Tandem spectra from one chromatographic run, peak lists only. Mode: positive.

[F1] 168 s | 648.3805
# +, <15%
87.015, 89.028, 99.016, 110.045, 111.019, 125.030, 136.048, 155.049, 161.042, 181.083, 216.085, 261.124, 297.078, 317.110, 322.106, 325.077, 343.116, 375.186, 400.169, 421.082, 633.364, 645.238, 645.321, 646.254
# ++, 15-50%
133.062, 632.356
# +++, >50%
631.354, 648.383

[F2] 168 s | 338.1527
# +, <15%
83.056, 86.066, 112.063, 116.047, 120.052, 126.066, 131.026, 137.037, 143.096, 169.012, 171.093, 178.076, 180.085, 196.054, 214.095, 216.066, 236.141, 242.077, 246.094, 261.145, 287.134, 317.156, 319.135, 322.150, 336.146, 336.177
# ++, 15-50%
166.064
# +++, >50%
338.152

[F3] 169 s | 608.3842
# +, <15%
86.066, 87.013, 115.050, 131.047, 137.057, 157.110, 167.050, 177.092, 181.021, 217.105, 221.122, 245.103, 264.091, 288.121, 292.086, 346.137, 589.190, 589.259, 590.194, 591.131, 593.355, 605.288, 606.313
# ++, 15-50%
89.029, 133.062, 592.358
# +++, >50%
591.357, 608.386

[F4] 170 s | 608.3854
# +, <15%
87.014, 126.069, 129.077, 131.045, 134.065, 157.059, 175.075, 177.094, 180.081, 186.019, 187.126, 226.066, 239.055, 265.099, 309.183, 314.160, 353.202, 358.119, 417.107, 441.272, 590.246, 592.367, 593.365, 606.275
# ++, 15-50%
133.062
# +++, >50%
89.030, 591.357, 608.386

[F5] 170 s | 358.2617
# +, <15%
85.035, 87.069, 110.045, 116.042, 126.064, 146.068, 147.029, 180.078, 183.169, 185.148, 200.164, 207.030, 213.109, 215.111, 225.085, 228.169, 245.167, 249.117, 252.023, 282.061, 321.163, 338.130, 338.180
# ++, 15-50%
188.052, 356.205
# +++, >50%
86.066, 199.164, 227.160

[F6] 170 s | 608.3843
# +, <15%
89.027, 189.085, 201.105, 205.079, 233.115, 263.125, 265.062, 304.029, 332.094, 343.159, 344.172, 391.186, 416.196, 482.165, 547.332, 605.238, 605.283, 606.226, 606.317, 606.348
# ++, 15-50%
133.063, 136.053, 181.077, 327.115, 592.359, 606.273
# +++, >50%
591.358, 608.385

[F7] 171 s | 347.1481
# +, <15%
83.018, 83.056, 88.011, 120.057, 147.090, 152.083, 156.058, 157.042, 157.110, 164.092, 166.061, 173.070, 175.097, 180.078, 182.974, 201.075, 203.053, 204.044, 208.080, 219.043, 224.074, 243.098, 253.072, 310.113, 317.017, 345.113, 345.183
# +++, >50%
347.149

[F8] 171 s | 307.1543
# +, <15%
139.019, 162.031, 167.049, 168.047, 181.037, 188.982, 262.091, 305.168
# ++, 15-50%
86.065, 120.054, 126.067, 136.052, 152.048, 165.054, 166.065, 181.086, 182.060, 233.051, 233.094, 261.086, 289.055, 289.143, 291.162, 305.112, 307.151
# +++, >50%
138.069, 164.050, 180.082

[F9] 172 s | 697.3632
# +, <15%
677.384, 694.418, 695.340, 695.398
# +++, >50%
697.364

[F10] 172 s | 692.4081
# +, <15%
99.015, 111.015, 125.036, 131.044, 134.064, 155.049, 159.074, 173.064, 177.091, 180.084, 199.076, 230.037, 244.091, 250.115, 349.175, 367.155, 620.322, 676.391, 677.382, 689.282, 689.398, 690.334, 690.378
# ++, 15-50%
87.015, 89.030, 133.062, 675.381
# +++, >50%
692.408

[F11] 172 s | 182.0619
# +, <15%
79.022, 93.043, 95.055, 97.939, 113.937, 123.057, 137.055, 139.017, 139.068, 140.083, 145.996, 152.049, 152.931, 153.070, 154.008, 155.011, 158.091, 158.949, 162.113, 165.048, 165.074, 170.036, 177.037
# ++, 15-50%
141.934, 159.946, 182.063
# +++, >50%
136.052, 164.050

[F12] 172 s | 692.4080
# +, <15%
83.019, 87.013, 89.030, 116.043, 125.031, 129.080, 131.049, 136.051, 137.038, 155.049, 182.060, 199.077, 217.092, 221.084, 287.140, 331.165, 353.095, 363.116, 381.123, 540.262, 677.374, 689.268, 689.376, 690.216
# ++, 15-50%
133.063, 676.386
# +++, >50%
675.379, 692.406

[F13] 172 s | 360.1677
# +, <15%
86.066, 87.015, 89.029, 95.057, 99.017, 120.054, 128.042, 129.077, 166.065, 180.080, 184.018, 201.105, 217.093, 223.098, 227.161, 238.027, 243.096, 245.107, 269.127, 288.098, 324.654, 343.158, 344.159, 357.657, 358.133, 358.175, 358.233
# +++, >50%
360.167

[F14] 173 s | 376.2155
# +, <15%
86.066, 120.054, 166.065, 180.084, 183.129, 211.127, 217.121, 229.142, 233.146, 245.115, 264.129, 374.143, 374.197
# +++, >50%
263.126, 376.216

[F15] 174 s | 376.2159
# +, <15%
86.068, 116.044, 172.098, 183.128, 185.145, 217.120, 218.119, 219.136, 229.137, 245.115, 247.130, 264.128, 359.139, 374.185
# ++, 15-50%
120.054, 211.127
# +++, >50%
263.125, 376.217

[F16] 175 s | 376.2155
# +, <15%
88.009, 104.026, 159.071, 167.044, 172.098, 183.129, 187.096, 188.051, 203.058, 213.146, 217.119, 229.139, 261.142, 264.127, 279.156, 297.067, 319.077, 374.192, 374.240
# ++, 15-50%
86.065, 180.082, 211.127, 219.132, 245.117, 247.129
# +++, >50%
120.055, 263.126, 376.216

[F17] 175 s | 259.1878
# +, <15%
110.046, 132.078, 146.095, 156.066, 161.113, 164.071, 166.062, 180.087, 185.143, 189.117, 213.142, 214.061, 228.035, 230.066, 238.064, 240.048, 241.063, 246.036
# ++, 15-50%
86.067
# +++, >50%
160.113, 259.189

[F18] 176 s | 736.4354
# +, <15%
87.016, 111.017, 116.045, 125.035, 134.068, 137.035, 155.048, 156.055, 173.059, 177.091, 180.083, 199.081, 215.122, 217.088, 219.104, 242.132, 243.106, 255.080, 265.153, 283.157, 305.145, 715.332, 733.400
# ++, 15-50%
89.030, 133.062, 719.410, 720.416
# +++, >50%
736.435

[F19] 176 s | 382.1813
# +, <15%
86.065, 89.029, 107.022, 120.055, 126.067, 132.058, 133.060, 133.081, 173.059, 177.089, 180.081, 191.100, 205.042, 208.088, 217.045, 217.084, 220.095, 237.122, 245.124, 261.118, 305.190, 312.113, 331.160, 347.159, 371.191, 371.699, 375.193
# +++, >50%
382.181

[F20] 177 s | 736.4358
# +, <15%
87.012, 89.031, 111.022, 131.045, 139.016, 156.059, 175.076, 176.059, 177.091, 180.084, 199.082, 226.106, 229.070, 277.076, 323.085, 324.138, 373.089, 403.218, 513.132, 554.379, 720.399, 721.413, 733.226, 734.329, 734.393
# ++, 15-50%
133.060, 719.411
# +++, >50%
736.433

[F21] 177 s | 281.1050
# +, <15%
87.070, 108.025, 121.998, 126.067, 133.042, 145.044, 161.038, 161.076, 166.069, 180.082, 183.062, 187.055, 210.071, 211.055, 220.073, 221.079, 233.147, 235.099, 239.089, 250.040, 252.104, 263.095, 264.105, 273.087, 279.162
# ++, 15-50%
86.066, 107.022
# +++, >50%
281.105

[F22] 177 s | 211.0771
# +, <15%
83.054, 84.929, 86.064, 95.020, 97.043, 110.009, 115.025, 125.961, 126.067, 137.000, 139.052, 151.015, 152.052, 157.010, 165.106, 168.946, 175.088, 180.043, 182.005, 188.049, 190.020, 194.105, 195.019, 195.081, 196.037, 197.070, 209.008
# +++, >50%
211.078

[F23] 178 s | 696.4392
# +, <15%
136.053, 141.041, 147.022, 164.052, 168.081, 178.093, 180.079, 187.090, 194.061, 217.099, 230.063, 309.176, 315.192, 332.098, 347.091, 406.126, 409.134, 681.408, 693.357, 694.244, 694.354, 694.420
# ++, 15-50%
89.029, 133.061, 177.093, 679.417, 680.415
# +++, >50%
696.442

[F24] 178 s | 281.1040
# +, <15%
84.048, 87.012, 99.050, 107.022, 108.024, 111.053, 121.064, 132.058, 145.040, 166.053, 172.007, 173.978, 175.053, 180.086, 184.093, 188.067, 224.073, 233.093, 259.107, 264.104, 274.118, 279.104
# ++, 15-50%
120.059, 161.040, 263.089, 279.151
# +++, >50%
86.066, 281.104

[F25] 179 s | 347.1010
# +, <15%
84.051, 86.065, 89.032, 120.055, 137.039, 143.059, 147.023, 148.056, 161.036, 177.092, 180.085, 184.079, 200.052, 243.074, 244.018, 273.136, 275.141, 285.095, 300.108, 311.138, 313.106, 316.122, 328.139, 329.183, 330.126, 345.129, 345.178
# +++, >50%
347.101

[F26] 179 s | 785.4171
# +, <15%
89.031, 126.068, 133.059, 136.051, 137.035, 155.049, 180.080, 181.066, 233.114, 243.034, 267.106, 334.039, 347.088, 601.269, 624.306, 764.451, 765.436, 766.260, 781.469, 781.903, 782.381, 782.467, 783.317, 783.466
# +++, >50%
785.416

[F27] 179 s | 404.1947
# +, <15%
86.067, 89.030, 111.016, 130.035, 133.061, 137.035, 171.042, 180.085, 186.067, 208.086, 209.087, 252.117, 259.111, 261.111, 269.090, 274.124, 305.145, 331.169, 347.163, 349.174, 385.140, 385.171, 393.202, 401.187, 401.688, 402.144, 402.190
# +++, >50%
404.196

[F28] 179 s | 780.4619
# +, <15%
86.076, 87.017, 99.016, 133.061, 155.047, 175.100, 177.093, 180.088, 217.089, 229.141, 317.092, 323.124, 396.178, 433.174, 433.678, 439.216, 460.214, 484.769, 485.154, 514.740, 672.712, 764.435, 765.433, 777.278, 778.370
# ++, 15-50%
89.030, 763.439
# +++, >50%
780.463

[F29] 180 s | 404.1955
# +, <15%
86.065, 89.029, 99.016, 111.020, 133.062, 141.080, 146.072, 153.076, 166.066, 180.087, 186.070, 187.079, 208.083, 217.087, 230.098, 252.112, 291.154, 303.162, 304.128, 349.172, 387.194, 391.185, 393.207, 393.700, 394.200, 401.687, 402.184
# +++, >50%
404.196

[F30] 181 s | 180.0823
# +, <15%
80.020, 91.868, 110.068, 119.049, 120.055, 121.061, 123.054, 124.027, 131.950, 136.089, 137.037, 138.068, 139.034, 139.052, 140.931, 147.984, 161.003, 161.074, 162.068, 163.090, 164.053, 165.060, 170.022
# +++, >50%
180.082

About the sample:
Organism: Homo sapiens
Instrument: maXis
Sample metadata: treatment: storage in 95% ethanol; material: feces on swab
Study: 20200205 FecalKit LCMS Evaluation
